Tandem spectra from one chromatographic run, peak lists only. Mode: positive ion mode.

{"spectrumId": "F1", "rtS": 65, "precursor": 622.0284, "data": [[224.9401, 61], [234.8993, 45], [345.9247, 49], [368.1655, 62], [397.3979, 52], [413.9768, 65], [426.8839, 47], [438.0944, 65], [440.8590, 56], [451.4916, 57], [478.0042, 50], [479.8835, 48], [540.0042, 230], [542.0001, 52], [545.0496, 71], [558.0246, 111], [602.0219, 62], [622.0275, 1000]]}

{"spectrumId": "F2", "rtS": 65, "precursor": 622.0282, "data": [[208.0132, 92], [358.0181, 76], [361.1001, 67], [372.0402, 57], [373.9739, 80], [391.9741, 54], [415.9832, 67], [425.9711, 61], [441.0338, 67], [472.0674, 52], [495.1383, 82], [513.1062, 56], [530.0060, 61], [540.0128, 454], [558.0257, 52], [559.0425, 81], [563.0557, 60], [622.0248, 1000]]}

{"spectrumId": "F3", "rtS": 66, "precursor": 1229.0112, "data": [[239.0906, 73], [341.8445, 83], [413.2873, 81], [510.8459, 66], [811.8399, 71], [868.1688, 64], [873.6204, 68], [900.6097, 79], [937.5623, 92], [944.9906, 68], [978.8290, 88], [1044.8827, 64], [1086.0035, 71], [1102.6218, 70], [1127.1403, 64], [1162.2098, 73], [1227.3676, 113], [1229.0079, 1000]]}

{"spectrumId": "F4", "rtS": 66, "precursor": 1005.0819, "data": [[366.1368, 101], [411.9469, 124], [416.0132, 161], [450.7354, 157], [600.2123, 126], [660.3781, 87], [724.9457, 120], [733.9537, 120], [793.1312, 107], [810.0052, 103], [814.2228, 97], [853.4316, 151], [902.0198, 112], [922.0101, 686], [923.0048, 184], [943.9905, 1000], [944.9992, 252], [946.0131, 132]]}

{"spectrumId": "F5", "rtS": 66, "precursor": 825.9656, "data": [[207.1011, 50], [221.0715, 40], [526.9472, 60], [546.6959, 40], [571.2982, 47], [578.9730, 56], [633.0885, 54], [661.9316, 45], [677.9644, 56], [679.1947, 42], [682.4677, 52], [699.9589, 60], [707.1719, 48], [723.1954, 53], [822.0178, 154], [823.0267, 41], [824.3806, 42], [825.9656, 1000]]}

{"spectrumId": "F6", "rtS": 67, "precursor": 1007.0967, "data": [[443.0091, 109], [544.5071, 70], [555.9721, 59], [684.7892, 83], [698.8092, 55], [727.8040, 59], [732.9642, 58], [751.9665, 73], [773.8397, 83], [790.0148, 91], [856.8852, 107], [922.0147, 1000], [923.0248, 322], [923.1614, 120], [934.9221, 64], [935.9938, 80], [943.9797, 403], [945.0035, 121]]}

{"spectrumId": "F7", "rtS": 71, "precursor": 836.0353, "data": [[230.9379, 143], [324.9283, 108], [365.1527, 162], [458.0035, 193], [541.1165, 135], [545.8609, 104], [578.2376, 129], [617.7990, 123], [636.8961, 173], [641.1581, 121], [644.1017, 110], [664.1496, 100], [667.1320, 102], [675.9797, 150], [684.1297, 127], [808.0038, 1000], [809.0142, 391], [836.0263, 761]]}

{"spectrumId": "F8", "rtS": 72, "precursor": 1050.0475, "data": [[585.7475, 50], [656.6012, 56], [677.9945, 49], [714.8158, 62], [722.8796, 50], [770.7205, 59], [786.0227, 51], [863.9496, 74], [879.9828, 58], [881.0275, 64], [881.9883, 55], [922.0119, 1000], [922.3723, 53], [923.0256, 412], [923.1616, 77], [992.1800, 68], [1001.9456, 51], [1047.9980, 145]]}

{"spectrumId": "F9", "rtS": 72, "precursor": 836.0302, "data": [[319.9365, 109], [370.9810, 88], [428.8585, 78], [428.9601, 96], [492.8251, 58], [525.1088, 73], [539.0058, 102], [547.2094, 79], [562.8304, 89], [574.8903, 99], [592.8243, 126], [600.8074, 93], [664.0345, 92], [701.9136, 83], [808.0093, 1000], [809.0126, 64], [810.0287, 114], [836.0388, 530]]}

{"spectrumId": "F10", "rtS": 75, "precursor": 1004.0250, "data": [[307.0336, 160], [391.2692, 152], [466.1268, 163], [536.0114, 160], [602.6999, 134], [652.9711, 130], [654.2131, 207], [665.8893, 145], [694.9268, 152], [728.1760, 134], [745.6879, 132], [787.5795, 160], [828.1356, 180], [922.0128, 813], [922.0853, 264], [922.1255, 235], [943.9924, 1000], [944.9987, 224]]}

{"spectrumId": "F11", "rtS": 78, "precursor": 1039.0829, "data": [[249.1476, 109], [536.8272, 69], [659.1068, 66], [665.3294, 66], [692.9330, 66], [694.3399, 64], [723.4884, 72], [738.0645, 74], [765.7231, 101], [807.9890, 67], [844.8724, 79], [857.0981, 112], [922.0085, 1000], [922.1576, 83], [923.0217, 540], [943.9851, 81], [944.9966, 71], [977.9359, 90]]}

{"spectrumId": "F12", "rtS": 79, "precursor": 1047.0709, "data": [[282.9080, 103], [300.2830, 59], [625.3612, 87], [698.7202, 53], [717.7199, 110], [751.0325, 55], [776.0940, 51], [783.6917, 59], [794.4222, 133], [864.9940, 54], [881.9661, 121], [922.0056, 1000], [923.0013, 191], [934.4014, 69], [943.9907, 232], [951.9716, 67], [995.9409, 68], [1030.9453, 78]]}

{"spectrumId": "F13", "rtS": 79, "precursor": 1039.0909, "data": [[214.9863, 70], [319.1737, 82], [522.8721, 78], [530.5231, 135], [568.9168, 84], [586.6251, 87], [631.8002, 126], [722.9771, 85], [775.7582, 76], [826.9860, 95], [878.9512, 84], [921.9445, 95], [922.0092, 1000], [923.0057, 286], [943.9934, 166], [977.9514, 112], [1021.9114, 87], [1023.9361, 122]]}

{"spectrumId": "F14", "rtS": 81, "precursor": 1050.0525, "data": [[564.8896, 55], [655.9975, 49], [748.0076, 48], [754.0525, 58], [766.9575, 67], [795.4718, 72], [881.0053, 50], [911.8244, 58], [922.0111, 1000], [923.0074, 222], [923.9935, 67], [943.9895, 58], [948.1478, 57], [976.9331, 65], [995.9528, 62], [1011.6470, 58], [1023.9601, 61], [1047.9890, 142]]}

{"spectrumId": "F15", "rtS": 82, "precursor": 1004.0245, "data": [[545.9468, 100], [596.9060, 62], [658.4074, 85], [676.8585, 142], [766.8766, 77], [802.8375, 66], [804.8582, 72], [843.0994, 92], [845.9533, 72], [858.0104, 72], [881.9597, 181], [908.9357, 59], [922.0087, 461], [923.0101, 91], [943.9943, 1000], [945.0261, 121], [946.0305, 78], [963.9930, 91]]}

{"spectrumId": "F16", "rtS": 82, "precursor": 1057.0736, "data": [[631.6824, 51], [651.8164, 74], [672.9474, 114], [697.3277, 90], [782.2264, 57], [800.2086, 93], [805.6581, 54], [814.5667, 55], [816.8853, 53], [829.9612, 54], [879.9857, 63], [922.0069, 1000], [923.0081, 387], [923.0770, 65], [937.0384, 59], [944.0024, 125], [960.6319, 55], [1021.9788, 100]]}

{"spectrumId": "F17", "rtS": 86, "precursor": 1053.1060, "data": [[177.0530, 57], [239.1225, 76], [470.3558, 56], [531.4913, 81], [571.5165, 61], [653.8656, 50], [700.8118, 63], [753.9423, 80], [759.0396, 53], [864.9399, 82], [880.8816, 49], [922.0104, 1000], [923.0132, 318], [923.1369, 76], [944.0087, 98], [978.8665, 71], [993.6126, 60], [1051.0104, 104]]}

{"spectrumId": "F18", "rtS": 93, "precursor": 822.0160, "data": [[285.9702, 113], [375.0517, 155], [422.8277, 118], [453.1149, 186], [477.6851, 108], [483.7345, 174], [512.9391, 136], [516.0938, 162], [551.1772, 118], [574.9619, 132], [588.5684, 158], [618.8569, 165], [667.7302, 136], [675.0364, 169], [717.1507, 144], [784.0151, 125], [807.2220, 113], [822.0186, 1000]]}

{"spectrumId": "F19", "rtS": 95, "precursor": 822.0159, "data": [[278.1028, 82], [413.0309, 164], [451.7779, 95], [476.9175, 86], [486.5749, 79], [498.0270, 127], [524.6830, 107], [527.9614, 92], [592.1667, 89], [592.8932, 164], [604.5341, 112], [607.1521, 99], [624.9737, 97], [651.2045, 146], [660.1986, 89], [668.7389, 92], [742.0815, 122], [822.0175, 1000]]}

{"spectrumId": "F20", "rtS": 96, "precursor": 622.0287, "data": [[202.9881, 33], [247.0146, 49], [256.9642, 44], [331.1937, 40], [358.7810, 35], [373.0900, 53], [386.9796, 38], [393.9895, 71], [401.9061, 48], [416.1046, 44], [439.9216, 48], [443.0504, 33], [456.7772, 49], [477.9832, 122], [485.9033, 41], [558.0251, 42], [614.8744, 45], [622.0290, 1000]]}

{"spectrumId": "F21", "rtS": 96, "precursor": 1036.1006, "data": [[229.0692, 78], [370.9339, 65], [413.2479, 142], [470.7000, 107], [545.0298, 61], [640.9302, 89], [736.0513, 132], [749.9387, 68], [793.1593, 89], [836.1886, 74], [872.0193, 65], [885.6953, 71], [918.9440, 70], [922.0103, 1000], [923.0054, 133], [943.9788, 68], [995.9637, 105], [1021.9187, 77]]}

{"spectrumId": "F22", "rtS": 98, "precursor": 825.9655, "data": [[317.8975, 47], [430.9415, 54], [438.6648, 47], [506.8143, 46], [569.7916, 36], [578.8242, 38], [581.1158, 23], [589.8499, 29], [598.0187, 40], [647.8563, 36], [655.1353, 51], [658.8943, 36], [674.8042, 51], [691.0292, 48], [693.9480, 95], [822.0349, 77], [824.0461, 58], [825.9718, 1000]]}

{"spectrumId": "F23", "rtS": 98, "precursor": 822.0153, "data": [[362.2034, 100], [474.8099, 128], [534.8546, 119], [545.9272, 80], [552.7974, 75], [564.9781, 105], [578.8234, 83], [585.0009, 120], [585.5541, 161], [632.9792, 69], [645.6573, 90], [668.7691, 139], [674.8375, 156], [681.0745, 139], [691.0376, 101], [705.9898, 90], [769.2260, 75], [822.0170, 1000]]}

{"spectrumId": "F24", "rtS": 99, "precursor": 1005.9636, "data": [[235.1846, 143], [255.0986, 121], [450.0105, 109], [527.0071, 116], [544.5232, 175], [570.6589, 130], [660.2366, 181], [674.8396, 132], [722.8560, 112], [732.8491, 136], [808.8849, 127], [904.0386, 199], [922.0081, 989], [923.0162, 137], [943.9909, 888], [944.9985, 376], [997.1216, 116], [1005.9655, 1000]]}

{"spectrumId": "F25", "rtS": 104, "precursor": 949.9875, "data": [[413.2683, 25], [424.4976, 25], [480.4846, 22], [480.9700, 28], [570.9124, 37], [670.4669, 28], [687.9727, 31], [776.8484, 24], [807.5945, 27], [814.0468, 30], [844.2451, 25], [850.0791, 27], [902.0216, 32], [922.0126, 1000], [923.0204, 109], [940.9907, 34], [945.9984, 101], [946.9739, 28]]}

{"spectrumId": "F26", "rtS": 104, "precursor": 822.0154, "data": [[247.9455, 238], [316.1089, 162], [321.9609, 111], [523.0069, 149], [525.8550, 155], [587.9960, 136], [602.7708, 208], [606.8411, 106], [632.7651, 123], [634.5829, 136], [637.9044, 111], [649.9626, 98], [660.9550, 132], [687.9414, 121], [711.8227, 147], [725.1165, 177], [788.9817, 123], [822.0098, 1000]]}

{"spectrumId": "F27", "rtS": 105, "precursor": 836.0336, "data": [[447.9032, 156], [450.1984, 90], [477.3160, 148], [514.9589, 98], [529.7898, 75], [535.2103, 129], [550.9625, 77], [551.8192, 98], [577.8633, 102], [634.3677, 96], [635.8300, 88], [643.9667, 107], [653.1702, 73], [663.9998, 122], [675.9691, 105], [807.9984, 1000], [809.0011, 211], [836.0330, 543]]}

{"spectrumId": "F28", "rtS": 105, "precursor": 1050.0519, "data": [[558.8120, 75], [624.7403, 80], [641.1097, 67], [676.8389, 62], [688.8748, 71], [707.6423, 70], [715.9307, 75], [747.8211, 65], [761.6774, 75], [785.7854, 92], [795.9700, 81], [881.9733, 74], [885.9770, 120], [922.0079, 1000], [923.0068, 476], [943.9882, 83], [1006.0087, 70], [1013.9439, 80]]}

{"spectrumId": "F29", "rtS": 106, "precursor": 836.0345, "data": [[250.7990, 141], [272.9897, 228], [378.8176, 117], [392.2338, 111], [469.9813, 88], [518.9083, 114], [555.8170, 104], [570.0460, 108], [588.9904, 90], [592.7136, 100], [622.8702, 91], [649.0394, 92], [656.8241, 117], [674.9500, 92], [676.9678, 81], [807.9966, 1000], [809.0075, 174], [836.0295, 457]]}

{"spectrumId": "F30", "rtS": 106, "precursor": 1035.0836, "data": [[443.8916, 88], [500.9563, 123], [518.8162, 103], [571.1506, 141], [669.8884, 106], [680.9140, 84], [693.0161, 106], [745.0612, 127], [771.6490, 105], [822.3055, 105], [830.5981, 101], [833.5005, 86], [922.0042, 1000], [922.0910, 134], [923.0291, 464], [927.9052, 77], [957.8523, 152], [1021.9508, 114]]}

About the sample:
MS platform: maXis
Method: C18 reversed phase, ESI, maXis Q-TOF
Run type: blank
Dataset: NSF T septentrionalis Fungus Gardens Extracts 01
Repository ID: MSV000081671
